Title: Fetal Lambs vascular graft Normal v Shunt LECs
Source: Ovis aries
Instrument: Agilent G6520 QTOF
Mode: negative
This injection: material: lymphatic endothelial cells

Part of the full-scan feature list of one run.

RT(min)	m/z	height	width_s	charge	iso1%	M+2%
6.01	842.776	1.7e3	12	-	-	-
6.01	1010.017	1.3e3	11	-	-	-
6.01	1033.987	1.2e3	59	-	-	-
6.03	644.892	4.1e3	30	-	-	-
6.03	618.854	3.1e3	36	-	-	-
6.03	372.851	3.0e3	19	-	-	-
6.03	382.882	1.9e3	83	-	-	-
6.03	298.923	1.7e3	54	-	-	-
6.03	604.824	1.6e3	7	-	-	-
6.03	258.852	1.5e3	28	-	-	-
6.03	958.982	1.3e3	10	-	-	-
6.05	678.813	3.7e3	19	-	-	-
6.05	320.967	2.7e3	12	-	-	-
6.05	548.881	2.5e3	63	-	-	-
6.05	738.774	2.0e3	15	-	-	-
6.05	630.880	1.9e3	32	-	-	-
6.05	460.922	1.7e3	11	-	-	-
6.05	506.945	1.5e3	12	-	-	-
6.05	746.765	1.5e3	7	-	-	-
6.05	710.882	1.4e3	11	-	-	-
6.05	300.107	1.4e3	15	-	-	-
6.05	316.807	1.3e3	9	-	-	-
6.06	368.947	1.8e3	20	-	-	-
6.06	688.837	1.6e3	24	-	-	-
6.06	580.791	1.3e3	13	-	-	-
6.06	576.771	1.3e3	13	-	-	-
6.08	466.881	2.2e3	43	-	-	-
6.08	736.781	2.2e3	14	-	-	-
6.08	296.925	2.2e3	40	-	-	-
6.08	762.794	1.7e3	11	-	-	-
6.10	654.776	3.5e3	15	-	-	-
6.10	192.994	3.0e3	27	-	-	-
6.10	176.928	2.2e3	62	-	-	-
6.10	842.757	1.5e3	10	-	-	-
6.10	414.832	1.4e3	9	-	-	-
6.10	292.060	1.4e3	13	-	-	-
6.10	280.895	1.3e3	29	-	-	-
6.10	550.933	1.3e3	10	-	-	-
6.11	620.847	3.9e3	24	-	-	-
6.11	676.814	2.5e3	39	-	-	-
6.11	598.805	2.5e3	38	-	-	-
6.11	348.812	1.5e3	18	-	-	-
6.11	820.741	1.4e3	12	-	-	-
6.13	678.805	3.7e3	19	-	-	-
6.13	680.805	2.7e3	27	-	-	-
6.13	302.874	2.4e3	59	-	-	-
6.13	528.974	2.2e3	16	-	-	-
6.13	622.839	1.8e3	14	-	-	-
6.13	378.919	1.8e3	17	-	-	-
6.13	658.758	1.7e3	8	-	-	-
6.15	596.807	3.6e3	44	-	-	-
6.15	318.890	3.6e3	44	-	-	-
6.15	736.765	2.4e3	18	-	-	-
6.15	712.739	2.1e3	16	-	-	-
6.15	438.861	1.7e3	30	-	-	-
6.15	716.717	1.4e3	11	-	-	-
6.15	740.748	1.4e3	11	-	-	-
6.15	305.217	1.3e3	33	-	-	-
6.16	342.945	2.1e3	26	-	-	-
6.16	690.680	1.9e3	9	-	-	-
6.16	796.712	1.5e3	15	-	-	-
6.16	196.875	1.5e3	35	-	-	-
6.16	260.978	1.3e3	27	-	-	-
6.18	536.857	4.3e3	34	-	-	-
6.18	656.770	3.0e3	31	-	-	-
6.18	606.680	2.4e3	5	-	-	-
6.18	402.968	1.9e3	11	-	-	-
6.18	524.839	1.9e3	54	-	-	-
6.18	274.879	1.6e3	64	-	-	-
6.18	410.831	1.3e3	8	-	-	-
6.18	692.693	1.3e3	8	-	-	-
6.20	376.848	2.5e3	8	-	-	-
6.20	522.841	1.8e3	37	-	-	-
6.20	628.887	1.8e3	19	-	-	-
6.20	518.804	1.7e3	14	-	-	-
6.20	147.992	1.3e3	36	-	-	-
6.21	456.850	4.2e3	69	-	-	-
6.21	654.765	3.7e3	41	-	-	-
6.21	1030.012	3.1e3	254	-	-	-
6.21	574.761	2.5e3	30	-	-	-
6.21	702.835	2.4e3	14	-	-	-
6.21	408.918	2.2e3	9	-	-	-
6.21	250.835	1.9e3	22	-	-	-
6.21	722.721	1.3e3	9	-	-	-
6.23	174.932	2.8e3	85	-	-	-
6.23	300.878	2.8e3	74	-	-	-
6.23	712.722	2.0e3	14	-	-	-
6.23	564.882	1.5e3	12	-	-	-
6.23	604.840	1.4e3	18	-	-	-
6.23	598.713	1.3e3	9	-	-	-
6.25	320.958	2.0e3	15	-	-	-
6.25	548.640	1.3e3	7	-	-	-
6.25	256.236	1.3e3	31	-	-	-
6.25	720.740	1.2e3	9	-	-	-
6.25	662.768	1.2e3	5	-	-	-
6.26	454.853	3.0e3	74	-	-	-
6.26	594.813	2.4e3	42	-	-	-
6.26	384.876	1.9e3	55	-	-	-
6.26	570.765	1.7e3	23	-	-	-
6.26	620.762	1.7e3	13	-	-	-
6.26	605.998	1.5e3	13	-	-	-
6.26	412.832	1.4e3	24	-	-	-
6.26	384.714	1.4e3	12	-	-	-
6.26	330.750	1.4e3	7	-	-	-
6.26	600.793	1.3e3	13	-	-	-
6.26	704.855	1.3e3	9	-	-	-
6.28	446.978	2.7e3	18	-	-	-
6.28	644.891	2.4e3	8	-	-	-
6.28	714.721	2.1e3	30	-	-	-
6.28	466.882	2.1e3	41	-	-	-
6.28	378.915	1.6e3	13	-	-	-
6.28	738.759	1.6e3	5	-	-	-
6.28	772.666	1.3e3	10	-	-	-
6.28	360.837	1.3e3	24	-	-	-
6.30	512.811	3.0e3	45	-	-	-
6.30	562.809	1.7e3	8	-	-	-
6.30	582.788	1.6e3	25	-	-	-
6.30	586.639	1.6e3	8	-	-	-
6.31	372.851	4.4e3	52	-	-	-
6.31	318.890	3.5e3	38	-	-	-
6.31	630.725	3.3e3	48	-	-	-
6.31	656.761	2.7e3	13	-	-	-
6.31	548.634	1.6e3	10	-	-	-
6.31	362.894	1.3e3	8	-	-	-
6.31	171.137	1.3e3	26	-	-	-
6.33	516.806	3.4e3	64	-	-	-
6.33	536.855	3.3e3	23	-	-	-
6.33	348.811	2.0e3	9	-	-	-
6.33	272.881	1.8e3	37	-	-	-
6.33	276.838	1.7e3	13	-	-	-
6.33	550.639	1.6e3	22	-	-	-
6.33	386.718	1.5e3	9	-	-	-
6.33	256.850	1.4e3	58	-	-	-
6.33	664.798	1.4e3	8	-	-	-
6.33	605.991	1.3e3	4	-	-	-
6.35	217.003	4.4e3	63	-	-	-
6.35	634.720	2.0e3	58	-	-	-
6.35	442.839	1.5e3	54	-	-	-
6.35	908.052	1.4e3	178	-	-	-
6.35	410.756	1.3e3	8	-	-	-
6.35	445.187	1.2e3	8	-	-	-
6.36	514.808	4.3e3	69	-	-	-
6.36	548.720	2.6e3	24	-	-	-
6.36	628.878	1.5e3	8	-	-	-
6.38	179.013	3.6e3	103	-	-	-
6.38	236.883	1.9e3	68	-	-	-
6.38	558.748	1.4e3	30	-	-	-
6.38	414.823	1.3e3	21	-	-	-
6.38	1176.246	1.3e3	13	-	-	-
6.40	432.803	2.5e3	8	-	-	-
6.40	430.809	2.1e3	43	-	-	-
6.40	628.729	1.9e3	27	-	-	-
6.40	440.846	1.8e3	49	-	-	-
6.40	640.749	1.5e3	13	-	-	-
6.40	528.672	1.4e3	17	-	-	-
6.40	209.006	1.3e3	23	-	-	-
6.41	234.886	4.6e3	74	-	-	-
6.41	193.025	2.4e3	27	-	-	-
6.41	688.688	1.8e3	37	-	-	-
6.41	616.706	1.6e3	55	-	-	-
6.41	248.971	1.6e3	16	-	-	-
6.41	606.839	1.5e3	19	-	-	-
6.41	546.723	1.4e3	39	-	-	-
6.41	664.785	1.2e3	8	-	-	-
6.43	406.924	2.2e3	26	-	-	-
6.43	524.677	2.0e3	22	-	-	-
6.43	422.842	1.5e3	27	-	-	-
6.43	820.465	1.3e3	16	-	-	-
6.43	291.004	1.3e3	18	-	-	-
6.45	632.723	3.7e3	58	-	-	-
6.45	282.972	2.0e3	27	-	-	-
6.45	690.681	2.0e3	15	-	-	-
6.45	716.701	1.5e3	10	-	-	-
6.45	402.957	1.3e3	14	-	-	-
6.45	216.925	1.3e3	10	-	-	-
6.45	622.829	1.3e3	9	-	-	-
6.46	376.848	2.7e3	31	-	-	-
6.46	148.983	1.8e3	34	-	-	-
6.46	680.798	1.7e3	5	-	-	-
6.48	606.680	3.1e3	31	-	-	-
6.48	432.807	3.0e3	46	-	-	-
6.48	712.719	1.6e3	15	-	-	-
6.48	914.336	1.2e3	9	-	-	-
6.50	572.764	3.2e3	58	-	-	-
6.50	350.807	3.0e3	34	-	-	-
6.50	272.878	1.9e3	22	-	-	-
6.50	296.840	1.8e3	58	-	-	-
6.50	664.631	1.5e3	13	-	-	-
6.50	492.681	1.4e3	20	-	-	-
6.50	997.013	1.3e3	45	-	-	-
6.50	658.752	1.3e3	15	-	-	-
6.51	348.806	2.0e3	7	-	-	-
6.51	570.769	1.8e3	22	-	-	-
6.51	282.977	1.8e3	16	-	-	-
6.51	688.681	1.5e3	13	-	-	-
6.51	816.478	1.3e3	18	-	-	-
6.53	350.805	3.4e3	27	-	-	-
6.53	278.829	2.4e3	62	-	-	-
6.53	488.767	2.2e3	59	-	-	-
6.53	628.720	1.5e3	19	-	-	-
6.55	258.850	1.5e3	20	-	-	-
6.55	1032.247	1.3e3	15	-	-	-
6.55	414.826	1.3e3	9	-	-	-
6.56	490.763	4.0e3	56	-	-	-
6.56	250.834	2.7e3	39	-	-	-
6.56	610.676	2.2e3	32	-	-	-
6.56	205.019	1.8e3	14	-	-	-
6.56	406.917	1.7e3	12	-	-	-
6.56	618.703	1.5e3	24	-	-	-
6.56	171.026	1.3e3	7	-	-	-
6.56	562.803	1.3e3	18	-	-	-
6.58	550.717	2.4e3	52	-	-	-
6.58	408.763	2.1e3	34	-	-	-
6.58	736.774	1.4e3	11	-	-	-
6.58	243.960	1.4e3	9	-	-	-
6.60	410.759	1.5e3	14	-	-	-
6.60	524.840	1.4e3	14	-	-	-
6.60	605.997	1.4e3	33	-	-	-
6.61	608.679	3.5e3	54	-	-	-
6.61	548.721	2.4e3	26	-	-	-
6.61	574.762	2.4e3	19	-	-	-
6.61	910.360	2.1e3	8	-	-	-
6.61	674.515	1.6e3	8	-	-	-
6.61	677.509	1.5e3	9	-	-	-
6.61	882.386	1.4e3	5	-	-	-
6.61	402.965	1.3e3	12	-	-	-
6.63	528.675	1.7e3	19	-	-	-
6.63	458.857	1.7e3	8	-	-	-
6.63	482.896	1.5e3	10	-	-	-
6.63	558.744	1.4e3	25	-	-	-
6.63	412.826	1.3e3	6	-	-	-
6.63	296.927	1.3e3	11	-	-	-
6.63	490.681	1.3e3	38	-	-	-
6.63	592.659	1.2e3	29	-	-	-
6.65	586.633	2.3e3	35	-	-	-
6.65	881.438	1.7e3	6	-	-	-
6.65	320.952	1.3e3	10	-	-	-
6.65	574.677	1.2e3	19	-	-	-
6.66	492.762	3.3e3	33	-	-	-
6.66	1030.018	2.4e3	9	-	-	-
6.66	550.636	1.9e3	22	-	-	-
6.66	853.380	1.7e3	16	-	-	-
6.66	737.475	1.6e3	7	-	-	-
6.66	518.806	1.4e3	14	-	-	-
6.68	192.993	2.8e3	47	-	-	-
6.68	1001.284	1.5e3	6	-	-	-
6.68	414.819	1.2e3	16	-	-	-
6.70	968.003	4.4e3	23	-	-	-
6.70	248.837	2.1e3	52	-	-	-
6.70	526.678	2.1e3	27	-	-	-
6.70	1117.241	1.6e3	6	-	-	-
6.70	679.505	1.6e3	4	-	-	-
6.70	642.595	1.4e3	22	-	-	-
6.70	1027.278	1.3e3	15	-	-	-
6.70	706.999	1.3e3	19	-	-	-
6.70	266.955	1.3e3	10	-	-	-
6.71	430.813	1.7e3	10	-	-	-
6.71	1115.247	1.4e3	5	-	-	-
6.71	540.856	1.3e3	12	-	-	-
6.71	1087.232	1.3e3	9	-	-	-
6.71	252.831	1.3e3	49	-	-	-
6.71	268.948	1.3e3	10	-	-	-
6.71	136.871	1.3e3	10	-	-	-
6.71	763.453	1.2e3	12	-	-	-
6.73	885.454	2.2e3	30	-	-	-
6.73	791.472	1.8e3	15	-	-	-
6.73	500.792	1.6e3	59	-	-	-
6.73	911.352	1.6e3	14	-	-	-
6.73	1089.215	1.5e3	13	-	-	-
6.73	904.489	1.3e3	6	-	-	-
6.73	647.627	1.3e3	6	-	-	-
6.75	96.922	4.4e3	60	-	-	-
6.75	244.965	3.2e3	90	-	-	-
6.75	548.641	1.9e3	34	-	-	-
6.75	1090.218	1.8e3	20	-	-	-
6.75	1176.228	1.7e3	12	-	-	-
6.75	1113.273	1.3e3	6	-	-	-
6.75	844.502	1.3e3	16	-	-	-
6.75	882.999	1.3e3	9	-	-	-
6.76	352.806	2.6e3	42	-	-	-
6.76	882.375	1.8e3	8	-	-	-
6.76	967.307	1.7e3	15	-	-	-
6.76	958.968	1.7e3	63	-	-	-
6.76	766.453	1.6e3	7	-	-	-
6.76	818.473	1.6e3	36	-	-	-
6.76	822.445	1.6e3	23	-	-	-
6.76	325.184	1.4e3	59	-	-	-
6.76	316.806	1.3e3	35	-	-	-
6.76	355.841	1.3e3	22	-	-	-
6.78	913.344	1.8e3	15	-	-	-
6.78	194.877	1.7e3	87	-	-	-
6.78	359.859	1.7e3	11	-	-	-
6.78	494.783	1.7e3	8	-	-	-
6.78	302.988	1.6e3	74	-	-	-
6.78	826.417	1.4e3	5	-	-	-
6.78	598.807	1.4e3	13	-	-	-
6.78	1177.210	1.2e3	14	-	-	-
6.80	1057.255	2.2e3	16	-	-	-
6.80	248.971	2.0e3	16	-	-	-
6.80	436.857	1.9e3	28	-	-	-
6.80	820.466	1.8e3	20	-	-	-
6.80	647.533	1.8e3	20	-	-	-
6.80	1058.243	1.8e3	20	-	-	-
6.80	1118.198	1.8e3	21	-	-	-
6.80	400.895	1.6e3	7	-	-	-
6.80	650.530	1.6e3	8	-	-	-
6.80	146.068	1.6e3	41	-	-	-
6.80	387.022	1.5e3	6	-	-	-
6.80	787.472	1.5e3	16	-	-	-
6.80	1024.263	1.4e3	11	-	-	-
6.80	364.989	1.4e3	7	-	-	-
6.80	776.458	1.3e3	29	-	-	-
6.81	214.835	1.2e3	19	-	-	-
6.83	210.038	2.4e3	35	-	-	-
6.83	824.419	2.3e3	20	-	-	-
6.83	850.403	2.2e3	20	-	-	-
6.83	735.470	2.0e3	17	-	-	-
6.83	624.548	1.8e3	21	-	-	-
6.83	789.468	1.7e3	19	-	-	-
6.83	588.631	1.7e3	27	-	-	-
6.83	408.762	1.6e3	6	-	-	-
6.83	410.850	1.6e3	23	-	-	-
6.83	1056.255	1.4e3	17	-	-	-
6.83	807.988	1.4e3	59	-	-	-
6.85	622.545	3.7e3	24	-	-	-
6.85	582.640	2.5e3	31	-	-	-
6.85	193.025	2.4e3	23	-	-	-
6.85	1087.213	2.2e3	12	-	-	-
6.85	1143.190	1.5e3	19	-	-	-
6.85	690.666	1.5e3	6	-	-	-
6.85	938.329	1.3e3	7	-	-	-
6.86	1028.260	3.8e3	23	-	-	-
6.86	800.418	2.8e3	18	-	-	-
6.86	584.638	2.8e3	45	-	-	-
6.86	825.404	2.1e3	14	-	-	-
6.86	154.062	2.1e3	32	-	-	-
6.86	282.251	1.9e3	76	-	-	-
6.86	1031.980	1.8e3	23	-	-	-
6.86	682.505	1.8e3	6	-	-	-
6.86	438.856	1.8e3	24	-	-	-
6.86	254.900	1.8e3	59	-	-	-
6.86	1084.228	1.8e3	15	-	-	-
6.86	1060.240	1.6e3	15	-	-	-
6.88	235.003	4.3e3	14	-	-	-
6.88	243.954	1.7e3	9	-	-	-
6.90	386.715	4.3e3	27	-	-	-
6.90	852.387	3.9e3	20	1	56	-
6.90	680.504	3.8e3	23	-	-	-
6.90	468.717	3.5e3	37	-	-	-
6.90	498.639	3.3e3	25	-	-	-
6.90	823.411	2.7e3	18	-	-	-
6.90	883.355	2.6e3	10	-	-	-
6.90	883.453	2.4e3	10	-	-	-
6.90	566.586	2.4e3	25	-	-	-
6.90	732.478	2.3e3	24	-	-	-
6.90	1032.251	2.3e3	20	-	-	-
6.90	674.516	2.3e3	11	-	-	-
6.90	850.390	2.1e3	14	-	-	-
6.90	940.320	1.8e3	11	-	-	-
6.90	909.359	1.7e3	8	-	-	-
6.90	464.725	1.6e3	28	-	-	-
6.90	357.840	1.5e3	26	-	-	-
6.90	788.449	1.4e3	12	-	-	-
6.90	151.054	1.4e3	23	-	-	-
6.90	943.315	1.3e3	13	-	-	-
6.91	216.998	4.2e3	39	-	-	-
6.91	490.719	3.8e3	34	-	-	-
6.91	232.883	3.2e3	30	-	-	-
6.91	340.913	3.1e3	15	-	-	-
6.91	372.825	3.0e3	36	-	-	-
6.91	263.025	2.8e3	8	-	-	-
6.91	362.958	2.5e3	15	-	-	-
6.91	210.035	2.2e3	31	-	-	-
6.91	865.895	2.0e3	39	-	-	-
6.91	456.812	1.9e3	26	-	-	-
6.91	524.630	1.9e3	36	-	-	-
6.91	1176.029	1.5e3	10	-	-	-
6.91	252.822	1.4e3	17	-	-	-
6.91	291.185	1.4e3	10	-	-	-
6.91	444.942	1.4e3	7	-	-	-
6.91	500.741	1.3e3	10	-	-	-
6.95	244.957	2.8e3	25	-	-	-
6.95	584.575	2.7e3	39	-	-	-
6.95	572.707	1.9e3	6	-	-	-
6.95	438.818	1.9e3	15	-	-	-
6.95	408.732	1.6e3	26	-	-	-
6.95	536.804	1.4e3	10	-	-	-
6.95	325.164	1.3e3	10	-	-	-
6.96	283.250	4.1e3	39	-	-	-
6.96	468.676	3.4e3	39	-	-	-
6.96	350.783	3.3e3	37	-	-	-
6.96	396.864	3.0e3	12	-	-	-
6.96	250.826	2.7e3	29	-	-	-
6.96	606.614	2.7e3	12	-	-	-
6.96	470.672	2.1e3	8	-	-	-
6.96	526.625	2.0e3	39	-	-	-
6.96	1173.989	1.7e3	7	-	-	-
6.96	649.546	1.6e3	6	-	-	-
6.96	278.817	1.6e3	24	-	-	-
6.96	1173.008	1.5e3	6	-	-	-
